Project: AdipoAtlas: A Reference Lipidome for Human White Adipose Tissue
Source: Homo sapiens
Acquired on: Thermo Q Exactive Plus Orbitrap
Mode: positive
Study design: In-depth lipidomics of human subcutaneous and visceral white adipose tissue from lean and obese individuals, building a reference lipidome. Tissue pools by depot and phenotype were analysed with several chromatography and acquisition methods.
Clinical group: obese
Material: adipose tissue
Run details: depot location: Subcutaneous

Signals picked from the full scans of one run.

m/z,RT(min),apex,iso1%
154.097,0.04,4.3e5,-
151.012,0.05,1.3e6,-
153.139,0.05,1.3e6,-
260.151,0.05,1.1e6,-
151.098,0.05,1.1e6,-
163.004,0.05,7.4e5,-
170.165,0.05,6.7e5,-
158.978,0.05,6.5e5,-
167.000,0.05,6.5e5,-
162.006,0.05,6.1e5,-
204.030,0.05,5.5e5,-
182.165,0.05,3.7e5,-
261.143,0.05,3.6e5,-
214.040,0.05,3.1e5,-
168.998,0.05,3.1e5,-
322.258,0.05,3.0e5,-
324.217,0.05,3.0e5,-
209.011,0.05,2.6e5,-
257.131,0.05,2.6e5,-
164.001,0.05,2.4e5,-
154.134,0.05,2.1e5,-
203.032,0.06,1.2e6,-
157.170,0.06,5.8e5,-
184.181,0.06,5.4e5,-
205.028,0.06,4.8e5,-
183.149,0.06,4.0e5,-
152.948,0.06,2.8e5,-
243.243,0.06,2.5e5,-
268.154,0.06,2.3e5,-
155.118,0.06,5.4e5,-
237.946,0.06,3.2e5,-
219.899,0.06,2.8e5,-
239.944,0.06,2.6e5,-
160.987,0.06,2.5e5,-
221.897,0.06,2.4e5,-
413.778,0.07,7.2e5,-
415.776,0.07,5.4e5,-
411.780,0.07,4.7e5,-
253.899,0.07,4.0e5,-
502.710,0.07,3.9e5,-
504.709,0.07,3.4e5,-
185.165,0.07,2.3e5,-
168.113,0.07,2.2e5,-
218.009,0.09,2.4e6,7
201.072,0.09,1.2e6,-
165.113,0.09,1.0e6,-
297.942,0.09,2.1e5,-
162.969,0.10,1.9e6,-
167.129,0.10,9.4e5,-
205.048,0.10,2.5e5,-
158.092,0.10,2.2e5,-
183.124,0.10,2.1e5,-
164.967,0.12,9.6e5,6
232.119,0.12,3.3e5,-
201.072,0.12,1.4e6,-
307.096,0.12,2.4e5,-
199.039,0.13,2.2e6,-
205.993,0.13,5.4e5,12
152.118,0.13,4.3e5,-
169.108,0.13,3.9e5,-
181.108,0.13,3.4e5,-
164.093,0.13,2.9e5,-
208.156,0.13,2.8e5,-
199.188,0.15,8.9e5,-
190.109,0.15,8.2e5,8
176.093,0.15,5.2e5,-
204.124,0.15,4.8e5,-
177.113,0.15,4.7e5,-
163.967,0.15,2.3e5,-
151.098,0.16,2.4e6,7
153.113,0.16,2.3e6,6
165.113,0.16,1.6e6,12
192.124,0.16,1.2e6,8
178.109,0.16,1.1e6,10
180.124,0.16,7.5e5,-
194.140,0.16,6.7e5,-
179.129,0.16,5.8e5,-
206.140,0.16,5.6e5,-
167.093,0.16,5.4e5,-
219.135,0.16,4.3e5,-
217.119,0.16,4.1e5,-
233.151,0.16,3.4e5,-
181.145,0.16,2.9e5,-
208.119,0.16,2.8e5,-
183.088,0.16,2.8e5,-
206.103,0.16,2.6e5,-
191.129,0.16,2.3e5,-
220.155,0.16,2.2e5,-
205.119,0.16,2.1e5,-
221.151,0.16,2.1e5,-
162.969,0.17,1.7e6,-
320.958,0.18,4.7e5,-
154.977,0.18,2.2e5,-
159.977,0.18,3.4e5,-
206.140,0.18,3.2e5,-
231.135,0.18,3.0e5,-
187.004,0.18,2.9e5,-
161.967,0.20,1.2e6,-
165.965,0.20,2.5e5,-
218.009,0.21,2.1e6,-
201.072,0.21,1.4e6,8
177.054,0.21,8.0e5,-
199.006,0.21,2.5e5,-
216.085,0.22,2.4e6,-
211.012,0.22,1.2e6,6
176.023,0.22,1.1e6,5
214.095,0.22,3.5e5,-
163.133,0.22,3.1e5,-
179.978,0.23,3.6e5,-
165.113,0.24,1.1e6,-
161.082,0.24,2.5e5,-
210.058,0.25,1.1e6,-
202.994,0.27,2.2e6,-
183.061,0.27,2.0e6,13
203.995,0.27,1.4e6,8
204.994,0.27,4.7e5,-
163.968,0.27,3.8e5,-
165.051,0.28,2.1e6,-
240.027,0.28,2.2e5,-
322.956,0.28,2.2e5,-
177.980,0.31,2.2e6,-
211.012,0.31,1.2e6,-
316.961,0.31,3.2e5,-
163.098,0.31,9.1e5,10
190.109,0.31,6.0e5,-
194.140,0.31,4.1e5,-
180.124,0.31,4.0e5,-
177.113,0.31,3.6e5,-
206.140,0.31,3.3e5,-
187.004,0.31,2.6e5,17
161.082,0.31,2.5e5,-
179.093,0.31,2.5e5,-
170.129,0.32,2.8e5,-
176.988,0.34,2.8e5,19
199.006,0.34,2.5e5,-
193.986,0.35,4.2e5,-
298.347,0.35,2.2e5,-
171.149,0.36,6.5e5,-
205.993,0.36,6.3e5,-
175.954,0.36,4.4e5,-
167.048,0.36,3.5e5,-
165.113,0.37,9.7e5,-
202.000,0.38,9.8e5,-
174.957,0.38,3.7e5,-
184.144,0.38,2.8e5,-
185.059,0.39,2.8e5,-
206.992,0.39,2.3e5,-
315.963,0.40,2.3e5,-
165.113,0.41,8.3e5,-
206.140,0.41,2.7e5,-
162.969,0.43,1.4e6,-
214.095,0.43,2.9e5,-
165.051,0.44,1.9e6,9
235.012,0.44,2.5e5,-
228.069,0.44,5.0e5,-
186.112,0.44,2.3e5,-
214.084,0.45,3.2e5,-
165.113,0.46,1.0e6,-
167.093,0.46,3.1e5,-
204.124,0.46,2.9e5,-
206.140,0.46,2.8e5,-
202.109,0.46,2.3e5,-
202.973,0.48,5.5e5,-
184.003,0.48,5.4e5,-
529.229,0.48,4.1e5,-
243.117,0.48,3.7e5,20
201.976,0.49,9.7e5,6
372.241,0.49,3.6e5,22
355.215,0.49,3.1e5,14
320.316,0.49,2.6e5,20
440.267,0.50,1.2e6,22
292.284,0.50,4.8e5,18
214.085,0.50,3.7e5,-
202.013,0.50,3.1e5,-
400.272,0.50,2.1e5,-
416.267,0.50,1.4e6,18
460.294,0.50,1.2e6,20
336.311,0.50,1.0e6,22
215.978,0.50,8.0e5,-
444.299,0.50,6.1e5,24
488.325,0.50,5.5e5,22
364.342,0.50,4.9e5,-
319.284,0.50,4.6e5,-
354.238,0.50,4.3e5,22
275.258,0.50,3.6e5,23
231.006,0.50,3.5e5,-
230.059,0.50,2.8e5,-
213.033,0.51,1.6e6,8
214.085,0.51,3.1e5,-
169.086,0.51,2.8e5,-
421.223,0.51,2.2e5,-
163.098,0.52,1.2e6,10
504.320,0.52,6.6e5,23
165.114,0.52,6.3e5,-
178.109,0.52,4.7e5,-
167.129,0.52,4.6e5,-
176.093,0.52,3.4e5,-
214.096,0.52,3.0e5,-
532.351,0.52,2.8e5,25
194.140,0.52,2.6e5,-
